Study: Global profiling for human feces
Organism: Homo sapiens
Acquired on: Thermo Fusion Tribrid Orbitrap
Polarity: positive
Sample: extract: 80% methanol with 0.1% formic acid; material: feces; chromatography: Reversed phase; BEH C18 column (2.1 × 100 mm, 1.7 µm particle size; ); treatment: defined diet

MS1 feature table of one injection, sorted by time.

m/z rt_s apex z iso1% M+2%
134.9917 1141 1.4e5 - - -
273.9169 1141 1.2e5 - - -
474.8336 1141 1.1e5 - - -
98.9616 1141 1.1e5 - - -
267.1275 1141 1.0e5 - - -
128.0194 1141 9.5e4 - - -
91.5241 1141 9.0e4 - - -
273.9547 1141 8.8e4 - - -
152.9473 1141 6.9e4 - - -
112.9670 1143 4.1e5 - - -
110.0089 1143 2.7e5 - - -
92.5225 1143 1.9e5 - - -
318.8762 1143 1.8e5 - - -
83.0377 1143 1.0e5 - - -
448.8342 1143 9.0e4 - - -
149.0711 1143 8.1e4 - - -
167.0129 1144 4.2e5 1 9 -
77.0207 1144 2.6e5 - - -
114.4784 1144 1.4e5 - - -
112.9868 1144 1.1e5 - - -
93.5035 1144 1.1e5 - - -
99.0338 1144 1.0e5 - - -
139.0180 1144 9.5e4 - - -
282.2217 1144 9.1e4 - - -
91.5157 1144 8.4e4 - - -
232.8904 1144 8.2e4 - - -
226.9117 1144 7.5e4 - - -
89.5070 1145 1.3e6 - - -
89.0086 1145 8.4e5 - - -
82.5188 1145 2.8e5 - - -
88.9528 1145 1.1e5 - - -
110.5417 1145 8.9e4 - - -
269.1747 1145 7.1e4 - - -
83.5173 1146 8.6e5 - - -
143.9969 1146 7.7e5 - - -
82.0194 1146 4.1e5 - - -
129.9793 1146 1.8e5 - - -
102.5358 1146 7.5e4 - - -
218.9105 1146 7.4e4 - - -
225.9115 1147 6.4e5 - - -
